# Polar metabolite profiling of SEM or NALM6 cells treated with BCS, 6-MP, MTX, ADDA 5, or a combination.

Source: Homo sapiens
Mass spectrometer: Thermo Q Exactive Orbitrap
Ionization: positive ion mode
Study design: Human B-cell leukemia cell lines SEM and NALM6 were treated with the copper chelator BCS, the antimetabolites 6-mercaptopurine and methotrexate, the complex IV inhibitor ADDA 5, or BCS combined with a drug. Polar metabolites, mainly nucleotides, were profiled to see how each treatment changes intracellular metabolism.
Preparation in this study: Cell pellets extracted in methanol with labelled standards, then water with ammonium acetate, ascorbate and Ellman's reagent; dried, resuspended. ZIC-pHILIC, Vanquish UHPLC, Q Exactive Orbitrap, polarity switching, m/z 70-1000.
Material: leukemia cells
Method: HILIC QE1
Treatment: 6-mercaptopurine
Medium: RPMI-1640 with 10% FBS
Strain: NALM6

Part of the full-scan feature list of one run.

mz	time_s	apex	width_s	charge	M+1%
723.512	32	1.8e5	12	-	-
764.573	32	1.7e5	49	-	-
786.598	32	9.2e4	9	-	-
525.280	32	6.1e4	13	-	-
124.123	34	4.9e5	22	-	-
117.138	34	1.2e5	15	-	-
152.070	34	8.1e4	13	-	-
477.166	34	6.3e4	16	-	-
209.153	34	6.1e4	18	-	-
439.223	34	5.7e4	9	-	-
196.016	34	5.5e4	18	-	-
172.169	34	4.9e4	21	-	-
328.175	34	4.5e4	10	-	-
256.263	34	4.5e4	13	-	-
248.091	34	4.1e4	9	-	-
73.076	35	1.2e5	21	-	-
89.034	37	1.4e5	25	-	-
123.446	37	1.2e5	15	-	-
124.732	37	1.1e5	15	-	-
144.065	37	7.3e4	6	-	-
129.065	37	7.2e4	12	-	-
213.087	37	6.6e4	12	-	-
125.095	37	5.8e4	12	-	-
126.093	38	4.1e5	36	-	-
124.065	38	9.2e4	18	-	-
279.101	38	6.5e4	18	-	-
367.005	38	6.3e4	40	-	-
142.097	38	6.0e4	16	-	-
220.119	38	4.9e4	9	-	-
243.056	38	4.8e4	12	-	-
280.162	38	3.9e4	12	-	-
98.074	41	9.7e4	16	-	-
197.122	41	5.3e4	16	-	-
152.107	43	6.5e4	21	-	-
111.091	44	6.0e5	9	-	-
75.100	44	5.6e5	36	-	-
359.371	44	2.7e5	73	-	-
254.120	44	2.3e5	41	-	-
124.075	44	2.0e5	18	-	-
738.548	44	1.8e5	37	-	-
143.039	44	1.3e5	47	-	-
248.091	44	6.7e4	7	-	-
396.998	44	6.3e4	28	-	-
135.055	44	5.9e4	37	-	-
680.479	46	5.9e5	21	1	49
709.514	46	3.7e5	39	-	-
250.177	46	1.1e5	83	-	-
154.097	46	7.1e4	63	-	-
152.047	46	5.9e4	29	-	-
176.139	46	5.9e4	6	-	-
663.453	47	5.5e5	15	-	-
432.387	47	6.3e4	7	-	-
158.092	47	4.1e4	15	-	-
765.576	49	1.3e5	19	-	-
255.111	49	8.1e4	35	-	-
436.341	49	7.9e4	46	-	-
484.253	49	6.9e4	30	-	-
523.255	49	6.3e4	13	-	-
141.085	49	5.7e4	9	-	-
225.196	49	5.4e4	18	-	-
448.233	49	5.1e4	7	-	-
100.050	49	5.0e4	39	-	-
91.050	50	1.8e5	12	-	-
103.050	50	9.3e4	10	-	-
128.070	50	9.3e4	18	-	-
144.076	50	8.3e4	12	-	-
98.068	52	9.9e4	16	-	-
156.102	52	7.6e4	24	-	-
80.049	52	5.3e4	7	-	-
124.049	53	5.1e5	10	-	-
236.110	53	1.3e5	41	-	-
107.060	53	1.2e5	49	-	-
278.247	53	9.1e4	32	-	-
141.089	53	7.8e4	15	-	-
468.241	53	7.3e4	38	-	-
551.170	53	7.1e4	36	-	-
414.173	53	6.2e4	21	-	-
315.174	53	6.1e4	15	-	-
88.021	53	6.1e4	12	-	-
80.166	53	5.3e4	21	-	-
98.047	58	2.6e5	12	-	-
282.132	58	2.5e5	80	-	-
158.117	58	1.7e5	15	-	-
436.222	58	1.5e5	47	-	-
298.127	58	1.3e5	29	-	-
100.076	58	1.3e5	12	-	-
549.231	58	1.3e5	34	-	-
145.170	58	1.1e5	30	-	-
328.175	58	9.4e4	36	-	-
462.361	58	9.4e4	47	-	-
512.285	58	9.2e4	18	-	-
146.980	58	9.1e4	83	-	-
137.065	58	9.0e4	67	-	-
96.044	58	8.0e4	13	-	-
150.055	58	7.7e4	48	-	-
193.143	58	7.7e4	16	-	-
170.096	58	7.2e4	43	-	-
430.242	58	5.9e4	12	-	-
163.133	58	5.1e4	17	-	-
96.055	59	1.0e5	30	-	-
200.128	59	6.2e4	59	-	-
104.107	61	2.5e5	17	-	-
144.982	61	2.1e5	73	-	-
354.227	61	2.1e5	24	-	-
534.295	61	1.9e5	19	-	-
521.196	61	1.8e5	39	-	-
124.103	61	1.7e5	9	-	-
226.159	61	1.5e5	31	-	-
84.064	61	1.1e5	24	-	-
289.248	61	1.0e5	23	-	-
178.050	61	9.5e4	10	-	-
399.394	61	9.4e4	18	-	-
214.090	61	8.8e4	35	-	-
476.394	61	8.3e4	65	-	-
343.147	61	8.1e4	14	-	-
449.366	61	7.9e4	43	-	-
130.159	61	7.5e4	21	-	-
145.097	61	7.4e4	27	-	-
168.065	61	7.0e4	27	-	-
187.180	61	6.1e4	20	-	-
210.094	61	6.0e4	9	-	-
221.055	61	5.8e4	11	-	-
152.070	61	5.4e4	19	-	-
166.108	62	3.6e5	55	-	-
306.263	62	2.7e5	54	-	-
374.362	65	1.3e5	52	-	-
595.243	65	1.1e5	42	-	-
682.485	65	9.2e4	11	-	-
471.269	65	6.9e4	13	-	-
279.101	65	6.9e4	42	-	-
161.071	67	8.2e4	36	-	-
124.732	67	7.3e4	22	-	-
248.091	67	6.5e4	22	-	-
123.091	67	5.3e4	28	-	-
82.052	69	7.9e5	15	-	-
139.074	69	7.5e5	10	-	-
114.066	69	7.0e5	36	-	-
98.047	69	1.4e5	11	-	-
133.079	69	1.1e5	75	-	-
165.077	69	1.1e5	24	-	-
149.094	69	1.0e5	11	-	-
290.268	69	1.0e5	86	-	-
300.216	69	9.2e4	49	-	-
365.025	69	9.0e4	52	-	-
183.087	69	8.7e4	18	-	-
150.102	69	8.5e4	11	-	-
121.028	69	8.2e4	14	-	-
129.065	69	6.3e4	45	-	-
518.256	70	4.6e5	24	1	51
435.219	70	3.8e5	37	-	-
461.358	70	2.7e5	22	-	-
338.157	70	2.7e5	83	1	27
450.255	70	2.3e5	37	-	-
786.598	70	1.8e5	23	-	-
119.090	70	1.6e5	67	-	-
313.118	70	1.6e5	20	-	-
117.138	70	1.3e5	22	-	-
403.118	70	1.3e5	19	-	-
193.158	70	1.2e5	68	-	-
385.203	70	1.2e5	23	-	-
128.107	70	1.2e5	85	-	-
535.175	70	1.1e5	23	-	-
132.102	70	1.1e5	41	-	-
372.238	70	1.0e5	13	-	-
237.196	70	1.0e5	53	-	-
213.098	70	8.8e4	39	-	-
415.389	70	8.7e4	11	-	-
209.153	70	8.6e4	38	-	-
151.021	70	8.5e4	23	-	-
270.242	70	7.7e4	29	-	-
245.194	70	7.3e4	19	-	-
346.331	70	6.5e4	18	-	-
525.279	70	6.4e4	10	-	-
326.105	70	6.0e4	23	-	-
169.072	70	6.0e4	10	-	-
204.065	70	5.9e4	36	-	-
477.166	70	5.9e4	30	-	-
416.263	70	5.8e4	19	-	-
398.178	70	5.7e4	38	-	-
256.227	70	5.6e4	23	-	-
160.133	70	5.4e4	16	-	-
220.119	70	4.8e4	19	-	-
168.011	70	4.6e4	11	-	-
164.082	70	4.5e4	11	-	-
124.124	72	5.2e5	21	-	-
533.292	72	3.7e5	13	-	-
100.112	72	2.9e5	37	-	-
356.167	72	2.8e5	18	-	-
448.362	72	2.5e5	13	-	-
278.120	72	2.0e5	16	-	-
453.256	72	1.7e5	27	-	-
428.384	72	1.6e5	15	-	-
115.123	72	1.6e5	11	-	-
401.198	72	1.4e5	60	-	-
397.202	72	1.3e5	49	-	-
151.096	72	1.2e5	39	-	-
210.196	72	1.1e5	70	-	-
710.516	72	9.5e4	51	-	-
512.284	72	9.3e4	41	-	-
205.086	72	7.2e4	52	-	-
